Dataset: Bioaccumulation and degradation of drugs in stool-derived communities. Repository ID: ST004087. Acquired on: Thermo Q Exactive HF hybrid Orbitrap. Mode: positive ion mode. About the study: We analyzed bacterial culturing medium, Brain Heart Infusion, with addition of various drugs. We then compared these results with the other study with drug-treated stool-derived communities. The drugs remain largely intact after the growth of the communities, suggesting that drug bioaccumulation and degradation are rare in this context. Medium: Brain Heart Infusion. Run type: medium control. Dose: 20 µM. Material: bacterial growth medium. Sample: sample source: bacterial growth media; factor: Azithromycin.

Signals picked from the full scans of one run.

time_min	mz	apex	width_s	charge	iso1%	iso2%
2.00	839.5230	5.0e5	2	-	-	-
2.00	246.1335	4.8e5	7	-	-	-
2.00	198.1601	4.8e5	2	-	-	-
2.00	282.1336	4.8e5	2	-	-	-
2.00	189.1021	4.3e5	2	-	-	-
2.00	643.3808	4.1e5	3	-	-	-
2.00	550.1961	3.9e5	4	-	-	-
2.00	63.0377	3.9e5	2	-	-	-
2.00	124.0699	3.9e5	3	-	-	-
2.00	167.0896	3.9e5	8	-	-	-
2.00	148.1080	3.7e5	7	-	-	-
2.00	184.1445	3.7e5	4	-	-	-
2.01	210.1124	1.3e6	3	-	-	-
2.01	333.1808	1.1e6	2	1	20	-
2.01	196.0968	1.1e6	3	-	-	-
2.01	116.1072	6.4e5	3	-	-	-
2.01	128.0707	5.9e5	8	-	-	-
2.01	271.1443	5.2e5	2	-	-	-
2.01	81.0452	5.2e5	3	-	-	-
2.01	219.1240	3.7e5	3	-	-	-
2.01	279.1593	3.3e5	7	-	-	-
2.01	740.4554	3.3e6	2	1	43	8
2.01	200.1029	2.9e6	2	-	-	-
2.01	247.1189	1.7e6	2	1	14	-
2.01	239.1390	1.5e6	3	-	-	-
2.01	362.1935	1.5e6	3	-	-	-
2.01	410.2824	7.3e5	2	-	-	-
2.01	221.1285	6.3e5	3	-	-	-
2.01	199.1189	3.7e5	2	-	-	-
2.01	470.2612	3.7e5	4	-	-	-
2.01	87.1002	3.7e5	6	-	-	-
2.02	237.1233	4.8e6	3	1	12	-
2.02	419.2149	2.9e6	2	-	-	-
2.02	627.3171	1.6e6	2	1	30	-
2.02	765.5104	1.3e6	2	-	-	-
2.02	572.3447	9.5e5	2	-	-	-
2.02	671.4129	9.4e5	2	1	29	-
2.02	310.1873	8.5e5	2	-	-	-
2.02	588.4327	7.5e5	2	-	-	-
2.02	530.2972	7.2e5	5	-	-	-
2.02	429.3072	7.0e5	4	-	-	-
2.02	300.1552	6.6e5	3	-	-	-
2.02	120.0657	6.1e5	16	-	-	-
2.02	453.2820	5.5e5	2	-	-	-
2.02	217.1295	4.8e5	2	-	-	-
2.02	95.8134	4.7e5	2	-	-	-
2.02	612.3500	4.3e5	2	-	-	-
2.02	241.1005	4.2e5	5	-	-	-
2.02	294.1815	3.5e5	5	-	-	-
2.02	283.1652	3.3e5	5	-	-	-
2.03	223.0937	4.3e6	2	-	-	-
2.03	489.3648	3.5e6	2	1	35	-
2.03	61.2958	1.8e6	2	-	-	-
2.03	452.2503	1.8e6	5	1	34	-
2.03	195.1128	1.5e6	5	1	16	-
2.03	163.1231	1.4e6	2	-	-	-
2.03	374.1710	1.3e6	3	-	-	-
2.03	61.2968	1.2e6	2	-	-	-
2.03	328.1656	1.1e6	2	1	19	-
2.03	561.3129	1.0e6	3	1	26	-
2.03	246.1833	9.3e5	2	-	-	-
2.03	287.1421	9.2e5	3	-	-	-
2.03	267.1684	7.7e5	2	-	-	-
2.03	345.1107	6.9e5	2	-	-	-
2.03	491.2866	6.5e5	4	-	-	-
2.03	366.2250	6.3e5	2	-	-	-
2.03	233.0591	5.6e5	4	-	-	-
2.03	692.3977	5.3e5	3	1	39	-
2.03	113.0478	4.8e5	2	-	-	-
2.03	165.1136	4.5e5	3	-	-	-
2.03	152.0706	4.4e5	2	-	-	-
2.03	339.1164	3.8e5	4	-	-	-
2.04	216.0979	2.3e6	5	1	11	-
2.04	303.2390	2.1e6	3	-	-	-
2.04	114.0664	1.8e6	3	-	-	-
2.04	127.0867	1.0e6	2	-	-	-
2.04	584.3187	9.8e5	2	-	-	-
2.04	107.0706	7.7e5	16	-	-	-
2.04	166.1339	6.6e5	3	-	-	-
2.04	240.1019	5.6e5	2	-	-	-
2.04	207.1128	5.1e5	4	-	-	-
2.04	199.0713	5.0e5	4	-	-	-
2.04	137.0709	4.9e5	3	-	-	-
2.04	531.3288	4.9e5	3	-	-	-
2.04	227.1389	4.7e5	5	-	-	-
2.04	717.4546	4.0e5	2	-	-	-
2.04	322.7101	3.6e5	2	-	-	-
2.04	434.2764	3.3e5	8	-	-	-
2.04	733.5207	1.3e6	2	1	56	-
2.04	327.2391	7.5e5	3	-	-	-
2.04	644.4133	5.9e5	3	1	46	-
2.04	259.1289	5.0e5	3	-	-	-
2.04	466.8428	4.3e5	2	-	-	-
2.04	244.0969	4.1e5	2	-	-	-
2.04	91.8148	4.0e5	2	-	-	-
2.05	228.1707	1.3e6	2	-	-	-
2.05	540.3757	1.1e6	3	-	-	-
2.05	401.2758	8.3e5	3	1	19	-
2.05	348.1555	6.6e5	3	-	-	-
2.05	98.0604	4.1e5	4	-	-	-
